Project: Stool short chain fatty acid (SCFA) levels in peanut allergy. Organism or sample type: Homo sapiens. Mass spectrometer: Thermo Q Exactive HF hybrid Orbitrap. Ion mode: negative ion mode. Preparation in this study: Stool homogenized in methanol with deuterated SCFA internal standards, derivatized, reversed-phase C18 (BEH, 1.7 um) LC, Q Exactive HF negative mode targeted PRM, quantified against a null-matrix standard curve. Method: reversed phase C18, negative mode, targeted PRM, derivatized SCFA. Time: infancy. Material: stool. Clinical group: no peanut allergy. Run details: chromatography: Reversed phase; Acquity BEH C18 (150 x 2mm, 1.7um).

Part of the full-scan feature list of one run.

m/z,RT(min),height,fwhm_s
240.9030,5.78,5.7e3,16
235.8619,5.79,2.1e4,3
201.9322,5.79,1.2e4,10
257.0257,5.79,6.2e3,3
223.8481,5.79,5.8e3,2
171.9312,5.79,1.2e4,6
228.9636,5.79,1.2e4,4
231.0516,5.79,1.1e4,3
363.8702,5.79,7.6e3,15
345.8649,5.79,7.4e3,5
359.8719,5.79,6.6e3,4
352.8727,5.80,1.0e4,34
174.9981,5.80,7.6e3,2
197.9399,5.80,6.5e3,25
187.8939,5.80,5.8e3,11
264.9349,5.80,1.2e4,36
424.8191,5.80,1.2e4,5
172.9291,5.80,1.0e4,9
293.1261,5.80,1.0e4,2
216.0131,5.80,9.9e3,39
321.9121,5.80,8.5e3,21
168.9805,5.80,8.0e3,37
200.9193,5.80,7.9e3,3
248.9190,5.80,7.5e3,6
250.9952,5.80,6.2e3,5
207.8772,5.80,1.0e4,3
307.8566,5.80,8.9e3,36
442.8950,5.80,6.1e3,7
291.8842,5.81,9.3e3,17
369.8617,5.81,6.0e3,4
161.8492,5.81,5.7e3,13
213.8731,5.81,1.4e4,29
328.1317,5.81,9.1e3,3
263.1041,5.81,5.8e3,9
217.0129,5.82,8.2e3,4
204.9368,5.82,5.9e3,6
164.8969,5.82,1.2e4,28
240.8709,5.82,5.8e3,6
154.0139,5.82,5.7e3,5
318.8755,5.82,5.6e3,14
161.9129,5.82,5.6e3,5
265.1311,5.83,7.1e3,2
151.0393,5.83,9.6e3,23
267.8874,5.83,6.9e3,17
156.9246,5.83,6.4e3,2
379.8217,5.84,6.2e3,10
250.0473,5.84,6.0e3,3
237.9077,5.84,5.8e3,4
367.0042,5.84,5.5e3,8
249.9423,5.84,5.4e3,7
265.8868,5.84,7.0e3,22
197.0431,5.84,6.5e3,4
291.0079,5.85,1.0e4,5
308.9985,5.85,8.9e3,34
170.9849,5.85,7.6e3,41
272.9215,5.85,7.1e3,22
201.8018,5.85,7.1e3,11
169.0500,5.85,6.5e3,26
295.8823,5.85,6.5e3,64
163.8463,5.85,6.0e3,12
323.9011,5.85,6.0e3,2
202.9287,5.85,5.4e3,3
235.9902,5.86,2.1e4,20
283.9473,5.86,1.4e4,20
269.8455,5.86,9.6e3,14
217.8839,5.86,6.5e3,20
195.9068,5.86,5.9e3,27
253.8271,5.86,5.5e3,4
195.9243,5.86,5.3e3,5
251.8639,5.87,1.8e4,23
372.9034,5.87,5.6e3,21
319.8882,5.87,5.5e3,4
351.0953,5.87,1.6e4,3
315.0954,5.87,1.2e4,3
305.0897,5.88,1.0e4,3
227.9129,5.88,6.0e3,4
212.9108,5.88,5.7e3,13
253.8610,5.88,1.6e4,24
256.8467,5.88,7.9e3,58
288.0762,5.88,1.9e4,3
174.8285,5.88,6.5e3,5
341.9062,5.88,6.3e3,6
219.9312,5.88,5.9e3,28
221.8425,5.89,9.0e3,32
290.0734,5.89,7.1e3,3
323.9011,5.89,5.4e3,3
288.9371,5.89,7.0e3,62
163.0395,5.89,5.7e3,6
317.9457,5.90,8.7e3,24
253.8271,5.90,6.7e3,6
161.9130,5.90,6.0e3,8
253.0108,5.90,5.8e3,8
173.9958,5.90,5.6e3,6
153.0162,5.90,5.5e3,9
189.8887,5.90,1.1e4,64
197.0439,5.90,6.4e3,11
206.0822,5.91,8.0e3,2
333.9386,5.91,6.1e3,9
259.8166,5.91,2.3e4,30
172.8297,5.91,1.5e4,32
242.8749,5.91,7.7e3,12
191.9309,5.91,5.5e3,7
215.8867,5.92,9.9e3,23
385.1698,5.92,9.2e3,3
311.8755,5.92,6.5e3,5
211.8307,5.92,1.0e4,35
174.8284,5.92,6.4e3,2
168.8357,5.92,1.7e4,45
194.8554,5.92,7.9e3,61
259.0365,5.92,5.6e3,6
165.0551,5.93,1.8e4,3
420.8604,5.93,6.8e3,5
359.8719,5.93,5.7e3,2
186.9820,5.93,5.5e3,1
240.8710,5.93,5.4e3,20
294.0930,5.93,1.1e4,3
258.8194,5.93,5.3e3,12
159.9385,5.94,8.9e3,30
156.9246,5.94,6.5e3,4
353.8568,5.94,6.4e3,4
173.9441,5.94,6.1e3,18
293.0898,5.94,1.8e4,3
210.9834,5.94,6.5e3,22
227.9983,5.94,5.9e3,3
257.1202,5.95,2.1e4,3
235.1381,5.95,5.6e3,1
337.0798,5.95,1.1e4,3
174.8284,5.95,6.3e3,2
247.1382,5.96,1.3e4,3
291.0741,5.96,1.2e4,3
250.0473,5.96,7.8e3,2
320.9043,5.96,6.3e3,20
252.9964,5.96,6.2e3,4
161.9023,5.96,5.9e3,9
311.8525,5.96,5.5e3,15
186.1132,5.97,8.7e3,3
248.9002,5.97,6.8e3,16
391.0882,5.97,6.4e3,2
442.8950,5.97,5.8e3,5
203.0135,5.97,5.8e3,8
219.8454,5.97,1.2e4,36
172.8315,5.97,6.5e3,11
329.1029,5.98,1.1e4,3
172.0278,5.98,6.3e3,2
159.9812,5.98,1.3e4,55
211.9182,5.98,7.2e3,27
302.9915,5.98,5.7e3,3
356.1220,5.99,9.7e3,3
209.9211,5.99,1.6e4,27
420.8606,5.99,5.7e3,7
287.9131,6.00,6.5e3,60
182.9769,6.00,6.3e3,61
279.1104,6.01,7.7e3,2
156.9246,6.01,6.5e3,3
195.9243,6.01,6.3e3,16
332.9226,6.01,5.7e3,13
256.8900,6.01,6.8e3,37
360.1322,6.01,6.6e3,2
187.8940,6.01,6.2e3,3
263.8560,6.01,5.5e3,6
304.1057,6.02,1.7e4,2
255.8580,6.02,6.4e3,18
350.1113,6.02,2.1e4,2
340.0825,6.02,1.7e4,3
367.1014,6.02,1.3e4,3
308.0531,6.02,8.9e3,3
195.1698,6.02,9.1e3,3
252.9969,6.02,6.7e3,4
200.9193,6.03,7.4e3,52
174.8284,6.03,6.0e3,5
301.9349,6.03,5.4e3,4
257.1203,6.04,1.1e4,3
236.9123,6.04,7.0e3,43
216.8706,6.04,5.5e3,7
337.1162,6.05,9.8e3,3
177.8650,6.05,7.9e3,35
254.8925,6.05,7.7e3,38
226.9008,6.05,9.9e3,28
184.8968,6.05,6.5e3,48
253.1760,6.06,9.4e3,2
305.1513,6.06,6.4e3,3
159.8862,6.06,5.8e3,16
283.9546,6.06,6.2e3,55
261.0625,6.06,1.4e4,11
186.1132,6.06,1.1e4,3
187.9415,6.07,9.1e3,65
305.9183,6.07,7.4e3,63
231.8715,6.07,5.7e3,3
156.9246,6.07,5.6e3,5
240.9942,6.07,9.4e3,4
252.9966,6.07,7.6e3,5
258.0195,6.07,6.0e3,3
334.0664,6.08,2.0e4,3
153.9961,6.08,1.2e4,3
362.1844,6.08,1.0e4,3
174.9973,6.08,7.6e3,14
187.8939,6.08,6.9e3,43
235.9908,6.08,1.9e4,9
174.8285,6.08,5.9e3,10
198.9225,6.09,1.2e4,66
203.0135,6.09,5.7e3,4
332.9226,6.09,5.6e3,2
196.9408,6.09,7.5e3,26
242.8748,6.09,6.0e3,9
240.9030,6.09,5.5e3,2
197.0566,6.09,6.4e3,3
259.0365,6.10,1.2e4,2
164.8355,6.10,7.7e3,19
235.8594,6.10,5.4e3,3
279.1104,6.10,1.3e4,3
207.9844,6.10,9.0e3,9
182.9882,6.10,5.9e3,13
179.8414,6.11,9.3e3,33
416.1434,6.11,7.4e3,2
375.0930,6.11,6.0e3,2
421.1353,6.11,5.7e3,3
389.1243,6.12,2.0e4,3
304.9179,6.12,1.1e4,12
307.9169,6.12,5.5e3,10
391.1213,6.12,5.8e3,2
213.8875,6.12,5.6e3,19
261.1349,6.13,1.3e4,23
208.0726,6.13,6.1e3,5
263.1504,6.13,1.4e4,36
307.1165,6.13,1.1e4,3
332.9328,6.13,6.5e3,42
296.0892,6.14,1.2e4,3
313.0323,6.14,5.5e3,6
156.9151,6.14,5.3e3,3
264.0631,6.14,2.3e4,3
235.8620,6.14,2.0e4,25
220.0727,6.14,1.1e4,3
174.9969,6.14,8.0e3,21
310.0686,6.14,5.9e3,2
211.9924,6.15,7.4e3,25
259.1328,6.15,6.3e3,2
161.8492,6.15,6.1e3,6
367.0442,6.15,6.8e3,3
217.0129,6.16,7.1e3,16
206.0570,6.17,1.2e4,3
298.1050,6.17,8.7e3,3
421.0110,6.17,7.1e3,2
419.0133,6.17,1.1e4,3
320.9043,6.17,5.9e3,7
302.9915,6.17,5.7e3,6
370.8871,6.17,5.6e3,8
248.9994,6.17,5.4e3,10
334.0819,6.17,7.2e3,2
241.1023,6.18,9.1e3,3
436.8780,6.19,5.6e3,2
186.1131,6.19,5.7e3,3
231.8715,6.19,5.6e3,13
346.1243,6.20,2.5e4,2
295.0511,6.20,1.5e4,2
487.2382,6.20,1.3e4,3
172.8315,6.20,6.2e3,4
212.9108,6.20,5.9e3,11
259.0365,6.20,8.9e3,3
238.0833,6.21,1.8e4,3
171.0194,6.21,5.6e3,7
161.0450,6.21,5.5e3,22
333.9387,6.21,7.5e3,53
164.8355,6.21,5.8e3,14
254.0727,6.21,1.8e4,9
345.8649,6.21,5.5e3,5
156.9246,6.22,5.9e3,26
214.0486,6.22,6.1e3,62
202.9182,6.23,5.6e3,2
311.8525,6.23,5.5e3,10
161.8492,6.24,5.5e3,4
203.0135,6.24,5.5e3,6
332.9226,6.24,5.6e3,6
245.0674,6.25,6.5e3,10
293.0454,6.25,5.9e3,2
320.0642,6.26,1.9e4,3
273.1813,6.26,1.0e4,3
325.0562,6.26,8.3e3,3
379.1381,6.26,6.1e3,2
299.0559,6.26,5.6e3,2
235.9904,6.26,1.8e4,18
296.8908,6.26,7.3e3,66
184.9180,6.26,7.0e3,8
357.9548,6.26,6.9e3,3
185.0274,6.26,6.1e3,10
309.0847,6.27,1.7e4,3
295.6096,6.27,1.2e4,7
161.9130,6.27,6.2e3,13
259.0365,6.27,5.8e3,2
219.0524,6.27,7.0e3,2
265.0947,6.28,1.4e4,3
294.1294,6.28,1.7e4,3
207.9843,6.28,9.1e3,34
278.1151,6.28,8.6e3,3
153.0162,6.28,5.8e3,16
302.0789,6.29,5.4e3,3
296.0893,6.29,1.4e4,3
220.0727,6.29,1.2e4,3
323.1003,6.29,8.6e3,4
313.0323,6.31,6.3e3,38
242.8749,6.31,6.2e3,13
359.8719,6.31,5.5e3,30
350.1477,6.31,1.1e4,2
252.0993,6.31,9.0e3,4
210.9834,6.31,5.6e3,10
250.0837,6.31,5.6e3,2
213.8875,6.31,5.5e3,11
343.1055,6.32,1.1e4,2
245.5650,6.32,7.6e3,12
273.9238,6.32,6.2e3,32
311.8525,6.32,6.0e3,8
279.1104,6.32,1.8e4,3
362.1843,6.32,7.2e3,2
221.0243,6.32,5.8e3,6
250.0472,6.33,6.1e3,6
248.9190,6.33,5.6e3,2
195.9243,6.34,6.0e3,9
278.0787,6.36,9.7e3,4
337.1161,6.36,8.4e3,3
231.1240,6.37,6.2e3,2
222.8691,6.37,6.0e3,3
332.9226,6.37,5.6e3,29
266.0788,6.37,1.8e4,3
253.0303,6.38,7.3e3,8
197.0565,6.38,6.8e3,4
356.1220,6.38,5.4e3,2
247.1382,6.38,9.6e3,2
241.1084,6.39,2.0e4,2
184.9180,6.39,6.3e3,3
211.9924,6.39,5.5e3,31
329.1028,6.40,6.3e3,3
191.9311,6.40,5.6e3,9
242.9899,6.40,5.7e3,12
171.9465,6.40,5.5e3,14
288.9010,6.40,5.4e3,5
170.8703,6.41,6.2e3,6
259.1329,6.42,7.9e3,3
240.8710,6.42,6.1e3,14
360.0458,6.43,8.0e3,2
157.0863,6.43,7.1e3,59
321.9431,6.43,6.0e3,15
174.8284,6.43,5.8e3,15
293.0615,6.45,1.2e4,3
217.0129,6.45,6.9e3,10
186.1132,6.45,8.0e3,3
429.1962,6.45,7.0e3,2
195.9068,6.45,6.0e3,6
319.8882,6.45,5.4e3,8
269.0460,6.45,5.5e3,2
360.9540,6.46,1.7e4,3
327.0588,6.46,1.7e4,3
362.9517,6.46,1.3e4,3
220.0727,6.46,7.7e3,3
332.0507,6.47,9.3e3,3
207.0085,6.47,6.7e3,64
300.0398,6.48,8.5e3,4
231.8714,6.48,5.4e3,3
323.1002,6.48,1.8e4,3
174.9982,6.48,7.9e3,12
327.8599,6.48,6.1e3,21
163.0394,6.49,5.4e3,24
345.8649,6.50,5.7e3,11
195.0247,6.50,5.4e3,5
235.8616,6.51,1.8e4,18
252.0992,6.51,1.5e4,4
156.9151,6.51,7.0e3,34
267.1434,6.51,1.1e4,3
246.0752,6.51,1.0e4,19
307.1053,6.52,9.3e3,3
206.0570,6.53,2.1e4,3
318.8755,6.53,5.5e3,13
217.0129,6.53,5.4e3,6
372.9030,6.53,5.7e3,37
266.0787,6.54,1.4e4,3
233.0682,6.54,7.6e3,5
161.9130,6.54,7.0e3,34
179.0345,6.54,6.9e3,20
436.8779,6.54,5.3e3,8
445.1912,6.55,6.8e3,2
287.0890,6.55,5.8e3,40
153.0162,6.55,5.6e3,22
187.0384,6.56,7.8e3,63
336.0416,6.56,6.7e3,2
250.0837,6.57,1.4e4,3
409.1374,6.57,1.2e4,3
168.9233,6.59,5.4e3,8
252.5729,6.60,1.4e4,10
259.9099,6.60,5.4e3,3
235.9907,6.60,1.9e4,17
280.0944,6.61,7.2e3,3
195.9068,6.61,5.6e3,21
174.0015,6.62,6.2e3,5
195.9243,6.62,5.5e3,15
299.9350,6.63,8.7e3,3
168.9805,6.63,5.8e3,25
309.9639,6.64,2.1e4,3
291.9033,6.64,5.4e3,3
235.8635,6.64,1.6e4,2
211.0462,6.64,1.4e4,3
289.9062,6.64,8.0e3,3
226.8978,6.64,6.1e3,33
